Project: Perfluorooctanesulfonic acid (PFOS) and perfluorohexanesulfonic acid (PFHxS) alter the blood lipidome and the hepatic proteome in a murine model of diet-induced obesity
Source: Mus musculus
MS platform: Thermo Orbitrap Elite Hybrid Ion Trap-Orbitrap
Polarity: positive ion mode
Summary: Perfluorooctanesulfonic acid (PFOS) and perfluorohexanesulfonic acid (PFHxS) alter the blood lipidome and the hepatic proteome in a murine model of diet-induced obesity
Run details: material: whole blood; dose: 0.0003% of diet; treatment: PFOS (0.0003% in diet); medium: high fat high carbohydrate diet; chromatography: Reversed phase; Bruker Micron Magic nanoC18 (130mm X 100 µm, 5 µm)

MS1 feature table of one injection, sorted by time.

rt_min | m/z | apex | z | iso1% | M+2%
52.76 | 1223.344 | 1.7e3 | - | - | -
52.76 | 985.255 | 1.5e3 | - | - | -
52.76 | 727.986 | 1.5e3 | - | - | -
52.76 | 1056.274 | 1.3e3 | - | - | -
52.76 | 1298.361 | 1.2e3 | - | - | -
52.81 | 815.536 | 4.9e3 | 2 | 89 | -
52.81 | 794.024 | 4.8e3 | 2 | 62 | -
52.81 | 928.266 | 4.5e3 | - | - | -
52.81 | 500.933 | 2.5e3 | - | - | -
52.81 | 802.036 | 1.8e3 | - | - | -
52.81 | 790.492 | 1.5e3 | 2 | 73 | -
52.81 | 766.500 | 1.5e3 | - | - | -
52.81 | 812.506 | 1.4e3 | - | - | -
52.81 | 603.104 | 1.3e3 | - | - | -
52.83 | 852.248 | 1.0e4 | - | - | -
52.83 | 1148.324 | 7.8e3 | - | - | -
52.83 | 837.548 | 4.4e3 | 2 | 79 | -
52.83 | 859.562 | 2.4e3 | 2 | 93 | -
52.83 | 772.513 | 2.2e3 | - | - | -
52.83 | 1294.362 | 2.0e3 | - | - | -
52.83 | 595.881 | 1.4e3 | - | - | -
52.83 | 882.077 | 1.2e3 | - | - | -
52.83 | 620.945 | 1.1e3 | - | - | -
52.89 | 1074.306 | 6.0e3 | - | - | -
52.89 | 696.279 | 3.2e3 | 1 | 34 | -
52.89 | 854.246 | 2.5e3 | 1 | 39 | -
52.89 | 454.901 | 2.4e3 | - | - | -
52.89 | 836.199 | 1.8e3 | - | - | -
52.89 | 768.480 | 1.7e3 | - | - | -
52.89 | 1151.322 | 1.7e3 | - | - | -
52.89 | 744.988 | 1.6e3 | - | - | -
52.89 | 811.161 | 1.5e3 | - | - | -
52.89 | 724.955 | 1.5e3 | - | - | -
52.89 | 859.531 | 1.3e3 | - | - | -
52.89 | 846.062 | 1.2e3 | - | - | -
52.89 | 728.487 | 1.1e3 | - | - | -
52.89 | 581.103 | 9.0e2 | - | - | -
52.89 | 911.562 | 8.5e2 | - | - | -
52.94 | 1003.283 | 2.6e3 | - | - | -
52.94 | 1224.344 | 1.5e3 | - | - | -
52.94 | 653.143 | 1.1e3 | - | - | -
52.94 | 969.246 | 1.1e3 | - | - | -
52.94 | 848.540 | 1.1e3 | - | - | -
52.97 | 435.309 | 1.6e3 | - | - | -
53.02 | 746.466 | 2.4e3 | - | - | -
53.02 | 929.265 | 1.9e3 | - | - | -
53.02 | 881.574 | 1.8e3 | - | - | -
53.02 | 724.453 | 1.6e3 | - | - | -
53.02 | 827.029 | 1.2e3 | - | - | -
53.05 | 838.553 | 2.2e3 | - | - | -
53.05 | 722.975 | 1.4e3 | - | - | -
53.05 | 755.479 | 1.4e3 | - | - | -
53.05 | 813.178 | 1.2e3 | - | - | -
53.05 | 926.248 | 9.4e2 | - | - | -
53.05 | 699.408 | 8.9e2 | - | - | -
53.08 | 1058.275 | 1.2e3 | - | - | -
53.10 | 860.565 | 1.6e3 | - | - | -
53.10 | 702.439 | 1.0e3 | - | - | -
53.14 | 744.487 | 1.9e3 | 1 | 38 | -
53.14 | 700.461 | 1.7e3 | - | - | -
53.14 | 783.226 | 1.1e3 | - | - | -
53.14 | 812.162 | 9.8e2 | - | - | -
53.14 | 601.089 | 9.8e2 | - | - | -
53.16 | 702.213 | 1.8e3 | - | - | -
53.16 | 677.395 | 1.2e3 | - | - | -
53.16 | 400.079 | 9.5e2 | - | - | -
53.23 | 449.149 | 5.2e3 | 1 | 23 | -
53.23 | 471.131 | 3.8e3 | 1 | 22 | -
53.23 | 393.086 | 3.5e3 | - | - | -
53.23 | 824.551 | 1.6e3 | - | - | -
53.23 | 762.602 | 1.4e3 | - | - | -
53.23 | 769.153 | 1.2e3 | - | - | -
53.29 | 767.002 | 1.7e3 | - | - | -
53.29 | 729.141 | 1.2e3 | - | - | -
53.29 | 1004.284 | 1.1e3 | - | - | -
53.34 | 780.023 | 1.4e3 | 2 | 74 | -
53.34 | 758.010 | 1.0e3 | 2 | 80 | -
53.34 | 813.511 | 9.3e2 | 1 | 68 | -
53.34 | 601.178 | 8.1e2 | - | - | -
53.36 | 727.143 | 1.7e3 | - | - | -
53.40 | 806.206 | 2.1e3 | 1 | 68 | 49
53.52 | 529.399 | 2.0e3 | - | - | -
53.52 | 846.564 | 1.3e3 | - | - | -
53.52 | 808.186 | 9.6e2 | 1 | 77 | -
53.56 | 356.073 | 1.6e3 | - | - | -
53.56 | 547.286 | 8.4e2 | - | - | -
53.64 | 780.191 | 8.3e2 | - | - | -
53.64 | 471.096 | 8.2e2 | - | - | -
53.83 | 413.266 | 1.2e3 | - | - | -
53.87 | 435.810 | 8.8e2 | - | - | -
53.98 | 743.435 | 8.8e2 | - | - | -
54.00 | 391.284 | 1.1e3 | - | - | -
54.25 | 724.453 | 8.6e2 | - | - | -
